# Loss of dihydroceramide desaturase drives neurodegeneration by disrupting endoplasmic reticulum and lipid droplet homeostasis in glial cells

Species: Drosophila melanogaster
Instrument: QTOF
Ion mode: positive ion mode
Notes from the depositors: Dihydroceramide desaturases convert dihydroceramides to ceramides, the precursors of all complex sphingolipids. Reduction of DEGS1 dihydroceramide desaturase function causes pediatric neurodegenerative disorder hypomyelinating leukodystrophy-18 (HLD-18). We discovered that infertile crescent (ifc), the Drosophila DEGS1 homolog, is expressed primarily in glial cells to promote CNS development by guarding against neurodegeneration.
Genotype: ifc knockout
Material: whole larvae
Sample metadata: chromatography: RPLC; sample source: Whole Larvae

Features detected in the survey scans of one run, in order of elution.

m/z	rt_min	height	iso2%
1219.805	16.16	1.4e3	-
1182.330	16.17	3.0e3	-
1228.321	16.17	1.8e3	-
1201.819	16.17	1.6e3	-
679.539	16.17	1.6e3	-
956.514	16.18	3.2e3	-
887.670	16.19	4.0e3	-
1193.325	16.19	2.7e3	-
826.543	16.19	2.5e3	-
609.593	16.19	2.1e3	-
658.524	16.20	2.7e3	-
1167.820	16.20	2.0e3	-
802.606	16.20	1.9e3	-
1602.097	16.20	1.6e3	-
1222.815	16.20	1.5e3	-
136.112	16.20	1.4e3	-
1258.304	16.20	1.3e3	-
789.041	16.21	2.0e3	-
843.525	16.21	1.8e3	-
176.971	16.21	1.6e3	-
1602.600	16.21	1.3e3	-
885.546	16.21	5.1e3	-
812.039	16.21	2.0e3	-
311.258	16.21	2.0e3	-
1188.313	16.21	1.9e3	-
888.673	16.22	2.5e3	-
878.520	16.22	2.2e3	-
257.212	16.22	2.0e3	-
1223.320	16.22	1.9e3	-
1202.823	16.22	1.7e3	-
1227.317	16.22	1.7e3	-
800.531	16.22	1.3e3	-
978.496	16.23	1.6e3	-
804.049	16.23	1.4e3	-
901.510	16.23	1.3e3	-
846.033	16.23	1.3e3	-
910.509	16.24	1.3e3	-
1220.309	16.24	1.2e3	-
457.462	16.25	3.2e3	-
879.523	16.25	2.2e3	-
785.518	16.25	1.8e3	-
865.529	16.26	7.9e3	13
842.521	16.26	2.5e3	-
864.513	16.26	2.2e3	-
900.502	16.26	2.1e3	-
957.518	16.26	1.6e3	-
841.515	16.26	1.4e3	-
894.530	16.26	1.3e3	-
838.511	16.26	6.5e3	-
916.526	16.26	5.5e3	-
881.503	16.26	1.5e3	-
333.335	16.27	1.4e3	-
155.129	16.27	1.3e3	-
968.540	16.28	1.6e3	-
118.123	16.28	1.5e3	-
1504.581	16.28	1.5e3	-
149.023	16.28	1.5e3	-
88.088	16.28	1.4e3	-
85.051	16.28	1.3e3	-
1172.337	16.28	1.3e3	-
97.075	16.29	1.7e3	-
1492.033	16.29	1.6e3	53
1125.300	16.29	1.5e3	-
1470.049	16.30	3.4e3	53
584.525	16.30	1.9e3	-
673.548	16.30	1.6e3	-
57.070	16.30	1.5e3	-
114.092	16.30	1.3e3	-
734.471	16.31	6.5e3	12
793.560	16.31	3.7e3	-
601.405	16.31	3.0e3	-
610.593	16.31	1.3e3	-
802.458	16.31	1.3e3	-
612.556	16.31	7.6e3	-
1448.068	16.31	6.5e3	53
598.540	16.31	2.2e3	-
545.417	16.31	2.1e3	-
572.470	16.31	1.9e3	-
577.426	16.31	1.5e3	-
391.285	16.31	1.3e3	-
93.037	16.31	1.3e3	-
783.070	16.31	1.3e3	-
777.611	16.33	5.8e3	19
131.112	16.33	1.6e3	-
1401.988	16.34	5.5e3	39
1542.145	16.34	4.9e3	58
694.519	16.34	2.9e3	-
420.323	16.34	1.5e3	-
942.541	16.34	1.5e3	-
774.459	16.34	1.3e3	-
1518.047	16.34	1.2e3	-
728.462	16.36	6.1e3	16
752.529	16.36	1.7e3	-
201.103	16.36	1.6e3	-
1449.526	16.36	1.4e3	-
1496.064	16.37	6.9e3	44
1496.565	16.37	2.0e3	-
1500.028	16.37	1.4e3	-
1478.044	16.38	5.4e3	45
568.457	16.38	4.0e3	-
890.666	16.38	1.6e3	-
1532.606	16.38	1.4e3	-
1572.141	16.39	1.8e3	-
1151.314	16.39	1.6e3	-
913.686	16.40	3.9e3	-
1573.124	16.40	1.5e3	-
1545.102	16.40	1.2e3	-
795.576	16.41	5.2e3	-
744.554	16.41	3.9e3	-
749.534	16.41	3.8e3	-
889.663	16.41	2.8e3	-
1543.602	16.41	2.0e3	-
826.498	16.41	2.0e3	-
828.621	16.41	1.4e3	-
1198.355	16.41	2.7e3	-
1590.142	16.41	2.0e3	70
1579.140	16.41	1.4e3	-
771.516	16.42	3.2e3	-
875.649	16.42	1.5e3	-
1519.053	16.42	1.2e3	-
874.554	16.43	7.6e3	14
891.544	16.43	4.0e3	-
832.506	16.43	3.2e3	-
942.541	16.44	2.8e3	-
864.529	16.44	2.5e3	54
770.538	16.44	1.5e3	-
1406.021	16.45	2.8e3	44
994.556	16.45	1.7e3	-
673.548	16.45	1.3e3	-
1164.823	16.45	1.3e3	-
1522.078	16.46	3.3e3	52
1500.098	16.46	6.7e3	44
640.613	16.46	2.1e3	-
803.561	16.46	1.4e3	-
1428.003	16.46	1.3e3	-
1504.059	16.47	1.3e3	-
678.586	16.49	3.8e3	-
802.556	16.49	2.3e3	-
457.461	16.50	2.4e3	-
800.475	16.50	1.7e3	-
481.425	16.50	1.6e3	-
425.364	16.50	1.4e3	-
537.450	16.51	2.3e3	-
229.217	16.51	1.9e3	-
123.088	16.51	1.4e3	-
677.583	16.51	8.5e3	-
311.258	16.51	7.9e3	-
668.618	16.51	4.8e3	13
516.426	16.51	4.0e3	-
1454.520	16.51	3.3e3	-
1069.858	16.51	2.6e3	31
403.233	16.51	2.5e3	-
488.394	16.51	1.3e3	-
815.627	16.51	1.2e3	-
211.206	16.52	2.3e3	-
209.190	16.52	2.2e3	-
191.180	16.52	1.6e3	-
1093.755	16.52	1.5e3	-
421.441	16.52	1.5e3	-
81.070	16.52	1.2e3	-
109.101	16.53	1.6e3	-
1436.050	16.53	1.4e3	-
792.574	16.54	6.5e3	-
810.599	16.54	4.4e3	21
303.253	16.54	2.2e3	-
312.261	16.54	1.9e3	-
280.264	16.54	1.8e3	-
149.024	16.54	1.8e3	-
97.065	16.54	1.7e3	-
95.086	16.54	1.5e3	-
1465.011	16.54	1.3e3	-
614.561	16.54	1.2e3	-
419.316	16.55	5.0e3	-
572.471	16.55	3.3e3	-
282.279	16.55	2.7e3	-
750.575	16.55	1.5e3	-
121.101	16.55	1.4e3	-
585.528	16.55	1.3e3	-
601.405	16.55	3.3e3	-
797.593	16.55	1.6e3	-
798.601	16.56	8.3e3	16
664.623	16.56	6.9e3	-
540.535	16.56	3.7e3	-
1462.081	16.56	1.7e3	-
578.427	16.56	1.3e3	-
568.457	16.57	4.3e3	28
584.525	16.57	3.3e3	-
598.540	16.57	3.0e3	-
801.549	16.57	2.9e3	-
570.508	16.57	2.1e3	-
391.284	16.57	1.9e3	-
420.321	16.57	1.8e3	-
595.388	16.57	1.5e3	-
201.103	16.58	2.2e3	-
517.430	16.58	1.6e3	-
665.627	16.59	3.6e3	-
296.258	16.59	2.1e3	-
805.631	16.61	2.0e3	-
806.481	16.61	1.3e3	-
1476.001	16.62	4.1e3	43
123.087	16.62	1.8e3	-
1466.515	16.62	1.5e3	-
776.461	16.63	2.3e3	-
1476.505	16.63	1.6e3	-
1118.745	16.63	1.2e3	-
828.474	16.64	3.1e3	-
1497.984	16.64	2.0e3	47
914.467	16.64	1.8e3	-
858.454	16.64	1.3e3	-
822.456	16.65	1.8e3	-
764.570	16.65	1.5e3	-
52.005	16.65	1.4e3	-
571.467	16.65	1.2e3	-
614.535	16.66	2.4e3	-
600.520	16.66	1.7e3	-
896.460	16.66	1.4e3	-
1031.845	16.67	3.2e3	30
707.508	16.68	1.8e3	-
685.525	16.69	7.9e3	13
271.227	16.69	4.2e3	-
541.538	16.69	1.5e3	-
845.463	16.69	1.4e3	-
522.524	16.69	1.3e3	-
1019.846	16.70	8.2e3	25
311.258	16.70	8.1e3	-
628.550	16.70	3.2e3	-
600.552	16.70	3.2e3	-
355.284	16.70	1.9e3	-
862.554	16.70	1.4e3	-
589.405	16.70	1.3e3	-
1057.861	16.70	4.6e3	29
499.436	16.71	1.8e3	-
1458.050	16.71	1.5e3	49
565.421	16.71	1.4e3	-
274.156	16.71	1.4e3	-
810.539	16.73	4.9e3	21
767.529	16.75	3.1e3	-
855.493	16.75	1.9e3	-
718.571	16.75	2.8e3	-
302.305	16.75	1.2e3	-
829.642	16.76	7.9e3	25
1528.533	16.76	2.1e3	-
815.627	16.76	1.4e3	-
1517.039	16.76	1.4e3	-
1506.049	16.77	7.9e3	46
800.592	16.77	2.9e3	22
848.474	16.77	1.7e3	-
802.476	16.78	2.3e3	-
1506.550	16.78	2.3e3	-
1168.760	16.78	1.4e3	-
754.618	16.78	1.2e3	-
1528.032	16.79	4.5e3	48
826.490	16.79	1.4e3	-
854.489	16.80	3.5e3	-
940.483	16.80	2.2e3	-
1550.014	16.80	2.3e3	57
796.526	16.80	1.4e3	-
871.478	16.80	1.4e3	-
922.476	16.82	2.1e3	-
832.496	16.82	1.4e3	-
884.471	16.82	1.3e3	-
780.633	16.83	2.0e3	-
490.338	16.83	1.5e3	-
369.384	16.83	1.3e3	-
397.378	16.83	1.3e3	-
1194.817	16.84	2.5e3	-
844.461	16.84	1.4e3	-
504.353	16.85	1.7e3	-
1199.771	16.85	2.1e3	46
563.407	16.86	5.7e3	-
1215.746	16.86	2.9e3	45
556.540	16.86	2.3e3	-
550.459	16.87	4.8e3	18
542.478	16.87	3.5e3	-
85.051	16.87	3.4e3	-
570.556	16.87	2.7e3	-
113.082	16.87	2.5e3	-
1195.820	16.87	2.5e3	-
599.608	16.87	2.0e3	-
303.226	16.88	1.7e3	-
927.270	16.88	1.5e3	-
506.420	16.89	1.6e3	-
613.624	16.90	2.8e3	-
740.543	16.91	3.3e3	-
924.269	16.91	2.6e3	73
123.090	16.91	2.0e3	-
220.935	16.91	1.7e3	-
239.225	16.92	7.8e3	-
317.241	16.92	3.4e3	-
653.626	16.92	1.3e3	-
702.587	16.93	7.8e3	17
363.231	16.93	1.5e3	-
726.575	16.94	2.7e3	-
90.977	16.94	1.9e3	-
748.486	16.94	1.8e3	-
726.505	16.95	4.1e3	-
355.242	16.95	1.6e3	-
507.436	16.95	1.3e3	-
167.154	16.95	1.2e3	-
798.600	16.96	5.0e3	-
751.538	16.96	1.5e3	-
543.481	16.96	1.5e3	-
88.087	16.97	3.5e3	-
176.971	16.97	1.8e3	-
110.009	16.97	1.7e3	-
123.088	16.97	1.6e3	-
226.952	16.97	1.6e3	-
318.243	16.97	1.5e3	-
614.535	16.98	2.5e3	-
652.623	16.98	2.3e3	-
441.298	16.99	2.3e3	-
600.519	16.99	1.8e3	-
628.551	16.99	3.9e3	-
288.922	16.99	1.6e3	-
80.948	17.00	1.8e3	-
82.913	17.00	1.3e3	-
266.244	17.00	1.3e3	-
241.222	17.01	3.1e3	-
227.206	17.01	1.4e3	-
129.102	17.01	1.3e3	-
131.112	17.02	3.8e3	-
155.129	17.02	2.3e3	-
369.257	17.02	2.0e3	-
160.181	17.02	1.7e3	-
744.585	17.03	1.8e3	-
230.248	17.03	1.5e3	-
240.229	17.03	1.3e3	-
225.209	17.04	3.3e3	-
64.006	17.04	1.5e3	-
425.214	17.05	2.0e3	-
93.037	17.05	1.3e3	-
320.256	17.05	1.3e3	-
774.502	17.06	1.6e3	-
606.509	17.07	6.4e3	13
777.548	17.08	7.2e3	-
793.524	17.08	1.7e3	-
752.521	17.09	4.0e3	-
970.556	17.09	3.3e3	23
964.531	17.09	1.8e3	-
883.518	17.10	2.6e3	-
980.511	17.10	2.2e3	-
802.554	17.10	1.8e3	-
896.548	17.10	1.4e3	-
889.686	17.11	5.1e3	23
986.530	17.11	2.2e3	-
912.524	17.11	2.0e3	-
902.518	17.12	2.7e3	29
274.156	17.12	1.8e3	-
848.048	17.12	1.3e3	-
856.502	17.12	1.3e3	57
1572.126	17.12	1.2e3	-
828.561	17.13	2.0e3	-
1171.344	17.13	1.4e3	-
1159.345	17.13	1.3e3	-
844.536	17.14	2.8e3	-
1193.340	17.14	2.2e3	-
813.553	17.14	2.2e3	-
1152.866	17.14	2.1e3	-
665.582	17.14	1.8e3	-
1227.334	17.14	1.2e3	-
790.555	17.14	3.1e3	-
1531.147	17.14	2.8e3	-
779.557	17.14	2.8e3	-
1196.349	17.14	2.7e3	-
1185.353	17.14	2.7e3	-
184.074	17.14	2.0e3	-
804.621	17.14	1.6e3	-
913.529	17.14	1.3e3	-
1572.627	17.14	1.3e3	-
1542.646	17.15	7.0e3	-
1151.363	17.15	3.5e3	-
1204.845	17.15	2.6e3	-
958.529	17.15	2.1e3	-
1230.343	17.15	2.1e3	-
791.558	17.15	1.6e3	-
1159.846	17.15	1.6e3	-
1610.127	17.15	1.3e3	81
1153.367	17.15	1.3e3	-
1545.155	17.16	3.0e3	-
880.535	17.16	2.6e3	46
1191.335	17.16	2.2e3	-
1206.348	17.16	1.5e3	-
829.563	17.16	1.4e3	-
1610.629	17.16	1.3e3	-
801.546	17.17	3.8e3	-
1192.838	17.17	2.0e3	59
399.771	17.17	1.8e3	-
847.545	17.17	1.6e3	-
959.532	17.18	1.3e3	-
852.560	17.19	4.8e3	-
1544.653	17.19	1.8e3	-
884.525	17.19	1.4e3	-
969.502	17.19	1.4e3	-
1198.361	17.19	1.4e3	-
575.428	17.20	1.8e3	-
934.518	17.20	1.6e3	-
887.554	17.20	1.5e3	-
1556.656	17.20	1.2e3	-
570.472	17.21	7.4e3	-
605.550	17.21	2.5e3	-
